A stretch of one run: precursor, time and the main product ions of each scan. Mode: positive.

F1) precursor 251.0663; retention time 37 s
high: 164.0164 166.0499 251.0661
mid: 84.9600 104.1070 110.0612 136.0637 136.1137 138.0568 149.0211 167.0556 200.9211 207.0796 210.9536 228.9169 232.1543 232.9281 233.1634

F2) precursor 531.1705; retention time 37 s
high: 204.0632 259.0686 277.0791
mid: 112.0382 278.0883
low: 94.0270 188.0334 205.0681 229.0605 259.0443 260.0748 414.2763 429.7741

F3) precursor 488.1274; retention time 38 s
high: 112.0370 204.0631 259.0732 277.0793
mid: 161.0221 205.0681 247.0702 254.8341 259.0497 278.0850
low: 75.0428

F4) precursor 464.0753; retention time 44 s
high: 233.0530 420.0838
mid: 105.0710 122.0978 140.0697 166.9647 173.8786 176.0344 210.0223 421.0923 464.0782
low: 111.8497 180.0302

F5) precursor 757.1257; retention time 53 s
high: 226.0027 240.0178 256.0128 265.9973 280.0125 298.0223 457.0172
mid: 238.0049 244.0165 247.9892 258.0310 268.0177 296.0116 322.0264 338.0229 359.0229 401.0368 577.0714

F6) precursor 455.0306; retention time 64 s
high: 163.0389 294.0996
mid: 138.0568 145.0300 147.0448 157.0517 164.0444 171.0652 234.9707 237.0075 252.9833 275.9756
low: 166.0515 177.0565 255.0218 276.9797 302.9991 429.0738

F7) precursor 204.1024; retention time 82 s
high: 128.9522 139.9825 147.0459 150.0333 163.9425 181.9535 204.1051
mid: 84.9605 116.0537 135.9467 140.9832 141.0273 141.9799 146.0612 146.9629 147.0816 153.9585 188.0727

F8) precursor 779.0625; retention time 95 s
high: 163.0389 237.0071 255.0172 454.9979
mid: 145.0298 150.9932 158.9966 164.0448 177.0078 218.9972 221.0004 238.0145 264.9867 273.0331 277.0063 409.0084 436.9877 456.0095

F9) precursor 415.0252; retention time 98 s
high: 132.9872 163.0390
mid: 85.0289 119.0079 135.0453 145.0303 164.0442 225.0170 234.9827
low: 105.0190 127.0401 140.0714 155.0095 164.0182 172.9857 283.0231 305.0270 397.1763

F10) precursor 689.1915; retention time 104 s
high: 346.1011 366.0797
mid: 164.0343 176.0322 185.0422 202.0474 218.0424 314.0744 347.1046 367.0827
low: 165.0395 182.0455 203.0534 219.0477 231.0504 346.0615 366.0374 368.0863

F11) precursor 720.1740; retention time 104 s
high: 366.0797
mid: 185.0420 367.0831 377.0848
low: 147.0459 163.0408 186.0161 186.0500 203.0525 204.0296 231.0121 231.0475 368.0891 378.0880

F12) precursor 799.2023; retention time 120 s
high: 185.0420 231.0475 426.1006
mid: 186.0455 191.0552 203.0525 209.9848 396.0901 427.1039
low: 166.0498 169.0470 218.0425 232.0506 246.0371 266.9819 397.0938 409.0977 428.1082

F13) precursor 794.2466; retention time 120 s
high: 196.0604 224.0554 242.0658
mid: 166.0499 181.0368 194.0448 197.0637 212.0553 225.0591 243.0690
low: 85.0285 123.0439 137.0471 153.0545 164.0342 168.0659 195.0485 447.3465

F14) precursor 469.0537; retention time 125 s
high: 158.9741 171.0652 234.9899 291.9944
mid: 144.9601 157.0497 166.0500 177.0571 216.9796 220.0588 239.9955 249.9794 255.9901 267.9936 269.0366 279.9947 303.9950 310.0006

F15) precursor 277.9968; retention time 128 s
high: 84.9598
mid: 86.0965 102.9703 120.9809 248.0527
low: 85.9633 138.9930 149.0254 192.0635 212.0264 220.0581 228.0183 240.0180 258.0279 268.0168 277.9969

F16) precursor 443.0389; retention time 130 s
high: 84.9598 277.9969 296.0068
mid: 86.0965 102.9703 120.9818 166.0525 194.0152 209.0019 212.0264 224.0231 238.0058 240.0187 242.0338 250.0036 258.0280 268.0169
low: 286.0271

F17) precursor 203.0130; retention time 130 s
high: 84.9599 139.9840 150.0334
mid: 95.0867 102.9709 116.9671 121.0657 128.9519 141.0280 143.9984 145.0507 162.0094 162.9997 198.0106
low: 158.1192 170.0302

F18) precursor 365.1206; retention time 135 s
high: 121.1021 147.0449 201.0381 332.1191 333.0150 334.0587
mid: 77.0803 90.9774 154.1387 163.1135 297.0349 346.7903

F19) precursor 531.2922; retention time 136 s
high: 369.2443 403.0350 531.2908
mid: 140.0694 147.0447 277.1933 379.9483 385.0290 391.0081 415.0430 505.0715 523.0967

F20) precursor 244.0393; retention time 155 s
high: 198.0074
mid: 169.0883 179.9968 197.0151 199.0109 216.0181
low: 102.0923 113.0350 123.0814 125.0973 152.0035 161.9865 166.0516 167.1083 170.0141 215.0252 221.0272 244.0425

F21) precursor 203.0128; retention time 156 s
high: 141.0259 150.0313
mid: 84.9600 118.0233 127.0286 139.9821 159.0366 198.0076
low: 111.0451 116.9673 125.0612 132.0221 143.9981 161.0371 162.0079

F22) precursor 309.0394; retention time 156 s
high: 84.9599 268.0128 286.0237
mid: 102.9704 162.0095 203.0361 212.0425 225.0695 240.0217 250.0052 250.0779 253.0648 258.0312 269.0203 278.0729 287.0313 292.1565 293.0917

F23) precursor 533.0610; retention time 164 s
high: 361.0231 487.0548
mid: 343.0121 362.0263 379.0336 431.1888 488.0574 505.0745
low: 325.0078 344.0193 360.9804 380.0399 385.0308 403.0372 429.0560 469.0513 506.0751 521.5555

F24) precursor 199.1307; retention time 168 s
high: 125.0026 128.9507 135.9454 146.9613 158.9614 199.1305
mid: 88.9685 100.0757 106.9920 107.9515 114.9715 125.9609 131.9742 140.0704 149.9850 153.9560 158.0051 176.9738

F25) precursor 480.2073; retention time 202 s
high: 249.1483
mid: 121.0653 185.1336 203.1461 213.1296 231.1416 250.1523 277.1451 427.1688
low: 79.0548 105.0709 107.0863 110.0725 119.0870 133.0659 419.1170 447.3513 451.7370

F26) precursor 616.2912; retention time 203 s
high: 291.1950 451.2261 452.2287
mid: 81.0708 140.0704 145.0627 231.0443 267.0843 268.0870 273.1885 280.1364 298.1454 348.2050 349.1900 382.1580 400.1736 469.2352 470.2495

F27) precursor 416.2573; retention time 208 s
high: 304.1537 416.2547
mid: 149.1092 176.0721 179.0721 221.1192 278.2019 305.1649
low: 140.0699 173.0986 201.0938 333.4140

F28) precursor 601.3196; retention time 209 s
high: 601.3190
mid: 75.9845 140.0696 234.1493 252.1616 285.1286 307.1949 380.2057 455.2411

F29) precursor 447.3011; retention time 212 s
high: 447.3009
low: 105.0709 135.0408 188.7750 207.1414 226.9176 281.1272 287.0576 346.1679 375.7047

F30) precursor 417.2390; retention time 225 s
high: 417.2383
mid: 279.2063 280.2093
low: 90.9766 136.1009 149.1095 220.9378 279.1784 282.9086

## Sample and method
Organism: Zea mays with Bacillus subtilis
Instrument: Q-Exactive
Preparation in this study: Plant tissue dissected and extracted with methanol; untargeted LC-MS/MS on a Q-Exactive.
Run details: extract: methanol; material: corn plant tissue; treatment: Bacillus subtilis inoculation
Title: Corn-Bacillus Interaction V
Tags: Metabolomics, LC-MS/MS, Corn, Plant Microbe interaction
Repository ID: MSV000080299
